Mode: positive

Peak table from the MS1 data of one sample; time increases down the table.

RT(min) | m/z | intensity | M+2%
15.80 | 614.560 | 2.5e1 | -
15.80 | 597.616 | 1.9e1 | -
15.80 | 704.704 | 1.9e1 | -
15.80 | 482.472 | 1.8e1 | -
15.80 | 718.704 | 1.8e1 | -
15.80 | 533.495 | 1.8e1 | -
15.80 | 544.487 | 1.7e1 | -
15.80 | 617.440 | 1.4e1 | -
15.80 | 630.611 | 3.4e1 | -
15.80 | 158.964 | 2.5e1 | -
15.80 | 663.667 | 2.1e1 | -
15.80 | 702.696 | 2.1e1 | -
15.80 | 486.345 | 1.7e1 | -
15.80 | 301.145 | 1.5e1 | -
15.80 | 691.688 | 1.1e1 | -
15.81 | 413.274 | 4.6e1 | -
15.81 | 650.660 | 4.1e1 | -
15.81 | 520.498 | 3.1e1 | -
15.81 | 678.671 | 2.6e1 | -
15.81 | 688.679 | 2.4e1 | -
15.81 | 654.693 | 1.3e1 | -
15.82 | 634.625 | 4.6e1 | -
15.82 | 567.566 | 3.3e1 | -
15.82 | 243.887 | 3.1e1 | -
15.82 | 182.193 | 1.9e1 | -
15.82 | 661.632 | 1.9e1 | -
15.82 | 518.480 | 1.8e1 | -
15.82 | 245.881 | 1.7e1 | -
15.83 | 554.566 | 5.0e1 | -
15.83 | 534.500 | 4.1e1 | -
15.83 | 628.584 | 2.8e1 | -
15.83 | 577.563 | 2.6e1 | -
15.83 | 142.989 | 2.5e1 | -
15.83 | 549.520 | 2.4e1 | -
15.83 | 716.702 | 1.4e1 | -
15.84 | 140.996 | 4.9e1 | -
15.84 | 146.981 | 3.3e1 | -
15.84 | 661.659 | 1.9e1 | -
15.84 | 698.669 | 1.7e1 | -
15.84 | 682.629 | 1.6e1 | -
15.84 | 680.705 | 1.4e1 | -
15.85 | 637.649 | 3.4e1 | -
15.85 | 393.224 | 2.6e1 | -
15.85 | 513.527 | 1.8e1 | -
15.85 | 124.087 | 1.3e1 | -
15.85 | 114.015 | 1.2e1 | -
15.85 | 102.092 | 1.2e1 | -
15.86 | 618.602 | 4.9e1 | -
15.86 | 560.520 | 3.6e1 | -
15.86 | 496.488 | 3.1e1 | -
15.86 | 600.554 | 3.0e1 | -
15.86 | 520.492 | 2.9e1 | -
15.86 | 546.510 | 2.4e1 | -
15.86 | 399.304 | 2.0e1 | -
15.86 | 530.379 | 2.0e1 | -
15.86 | 584.510 | 1.4e1 | -
15.86 | 591.569 | 3.4e1 | -
15.86 | 609.623 | 2.9e1 | -
15.86 | 567.356 | 1.8e1 | -
15.86 | 140.958 | 1.7e1 | -
15.86 | 142.963 | 1.2e1 | -
15.86 | 659.616 | 1.2e1 | -
15.87 | 553.566 | 2.9e1 | -
15.87 | 605.591 | 2.9e1 | -
15.87 | 498.502 | 2.6e1 | -
15.87 | 413.277 | 2.5e1 | -
15.87 | 700.684 | 2.4e1 | -
15.87 | 686.664 | 2.1e1 | -
15.87 | 927.248 | 1.9e1 | -
15.87 | 215.125 | 1.8e1 | -
15.87 | 136.024 | 1.8e1 | -
15.87 | 530.365 | 1.5e1 | -
15.87 | 456.454 | 1.2e1 | -
15.87 | 504.452 | 1.1e1 | -
15.87 | 185.992 | 1.0e1 | -
15.88 | 588.548 | 4.6e1 | -
15.88 | 674.656 | 3.5e1 | -
15.88 | 567.574 | 3.4e1 | -
15.88 | 617.575 | 2.7e1 | -
15.88 | 690.692 | 2.3e1 | -
15.88 | 675.674 | 1.9e1 | -
15.88 | 679.701 | 1.7e1 | -
15.88 | 109.522 | 1.1e1 | -
15.89 | 616.583 | 4.1e1 | -
15.89 | 581.586 | 3.2e1 | -
15.89 | 676.683 | 2.8e1 | -
15.89 | 494.473 | 2.4e1 | -
15.89 | 537.527 | 2.4e1 | -
15.89 | 688.668 | 2.1e1 | -
15.89 | 229.146 | 2.1e1 | -
15.89 | 714.694 | 1.8e1 | -
15.89 | 436.365 | 1.7e1 | -
15.89 | 575.548 | 1.6e1 | -
15.89 | 621.422 | 1.5e1 | -
15.89 | 464.406 | 1.5e1 | -
15.90 | 638.661 | 3.0e1 | -
15.90 | 484.495 | 2.2e1 | -
15.90 | 506.461 | 1.7e1 | -
15.90 | 341.273 | 1.0e1 | -
15.91 | 648.652 | 4.5e1 | -
